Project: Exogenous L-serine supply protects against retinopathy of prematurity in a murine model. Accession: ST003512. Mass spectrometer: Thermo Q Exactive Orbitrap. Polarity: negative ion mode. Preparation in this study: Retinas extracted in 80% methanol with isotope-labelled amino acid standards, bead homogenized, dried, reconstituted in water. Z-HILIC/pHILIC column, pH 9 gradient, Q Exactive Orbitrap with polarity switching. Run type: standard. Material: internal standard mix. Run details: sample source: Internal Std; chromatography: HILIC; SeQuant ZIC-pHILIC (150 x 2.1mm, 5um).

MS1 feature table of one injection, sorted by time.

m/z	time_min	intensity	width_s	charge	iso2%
102.063	0.13	2.6e4	5	-	-
283.349	0.13	9.6e3	15	-	-
163.111	0.15	3.1e4	11	-	-
234.931	0.15	1.2e4	9	-	-
223.027	0.15	1.1e4	11	-	-
172.141	0.15	1.1e4	9	-	-
117.927	0.17	1.8e4	34	-	-
214.831	0.17	1.4e4	29	-	-
187.107	0.17	7.8e3	14	-	-
332.883	0.17	6.3e3	6	-	-
155.945	0.20	3.1e4	32	-	-
485.132	0.20	2.6e4	34	-	-
178.982	0.20	1.4e4	56	-	-
94.996	0.20	1.1e4	11	-	-
272.882	0.20	9.1e3	9	-	-
235.169	0.20	8.5e3	10	-	-
94.963	0.23	2.6e4	13	-	-
513.164	0.23	2.2e4	9	-	-
195.904	0.23	1.4e4	35	-	-
221.029	0.23	1.3e4	7	-	-
471.117	0.23	1.1e4	9	-	-
134.972	0.25	1.5e4	34	-	-
256.960	0.25	1.4e4	10	-	-
135.944	0.25	1.3e4	27	-	-
217.835	0.25	8.5e3	10	-	-
233.923	0.27	1.7e4	27	-	-
575.330	0.27	8.5e3	10	-	-
119.039	0.27	6.8e3	9	-	-
258.098	0.32	1.1e4	13	-	-
228.099	0.32	1.1e4	9	-	-
106.003	0.32	1.1e4	8	-	-
135.969	0.32	1.0e4	30	-	-
335.901	0.32	7.6e3	18	-	-
107.055	0.34	2.2e4	12	-	-
96.984	0.34	1.6e4	80	-	-
254.103	0.34	1.3e4	8	-	-
120.031	0.34	1.1e4	16	-	-
109.060	0.34	1.0e4	16	-	-
273.109	0.34	1.0e4	9	-	-
184.069	0.34	1.0e4	13	-	-
251.994	0.34	8.5e3	11	-	-
165.065	0.34	8.0e3	19	-	-
76.987	0.36	2.7e4	15	-	-
139.006	0.36	1.7e4	45	-	-
115.013	0.36	1.4e4	11	-	-
396.864	0.36	1.3e4	26	-	-
265.120	0.36	9.7e3	8	-	-
118.992	0.36	9.0e3	15	-	-
629.327	0.36	7.5e3	19	-	-
94.962	0.38	2.8e4	22	-	-
180.040	0.38	1.4e4	12	-	-
115.938	0.38	1.1e4	18	-	-
575.337	0.38	1.0e4	8	-	-
91.013	0.38	7.8e3	8	-	-
185.065	0.38	7.5e3	11	-	-
241.119	0.40	1.4e4	13	-	-
207.011	0.45	2.0e4	79	-	-
106.048	0.45	1.7e4	19	-	-
280.130	0.45	1.1e4	11	-	-
499.148	0.47	3.0e4	19	-	-
156.943	0.49	2.0e4	44	-	-
353.214	0.49	1.4e4	8	-	-
258.920	0.49	1.3e4	29	-	-
203.833	0.49	1.3e4	7	-	-
137.026	0.49	1.2e4	56	-	-
134.061	0.49	9.4e3	11	-	-
151.025	0.49	9.1e3	13	-	-
217.835	0.51	1.1e4	7	-	-
168.080	0.51	1.0e4	9	-	-
78.364	0.51	8.7e3	20	-	-
233.983	0.54	1.5e4	27	-	-
226.091	0.54	1.5e4	24	-	-
183.010	0.54	1.4e4	23	-	-
221.975	0.54	1.2e4	17	-	-
130.027	0.54	1.0e4	8	-	-
86.032	0.54	8.1e3	9	-	-
240.107	0.56	1.1e4	8	-	-
245.078	0.56	9.7e3	14	-	-
78.394	0.58	1.5e4	16	-	-
105.032	0.60	1.8e4	38	-	-
354.001	0.60	1.2e4	32	-	-
222.077	0.62	2.8e4	50	-	-
236.093	0.62	1.6e4	14	-	-
213.096	0.62	1.3e4	12	-	-
281.114	0.62	1.3e4	8	-	-
294.110	0.62	1.2e4	7	-	-
188.064	0.62	1.1e4	24	-	-
217.091	0.62	1.1e4	26	-	-
337.183	0.62	9.2e3	9	-	-
186.066	0.65	2.2e4	14	-	-
231.087	0.65	1.5e4	26	-	-
145.039	0.65	1.3e4	12	-	-
85.039	0.65	1.2e4	32	-	-
132.083	0.65	1.0e4	21	-	-
171.030	0.65	9.8e3	17	-	-
211.061	0.65	9.3e3	9	-	-
132.028	0.65	8.6e3	25	-	-
146.047	0.67	1.2e4	39	-	-
150.049	0.69	1.3e4	21	-	-
134.060	0.69	1.2e4	40	-	-
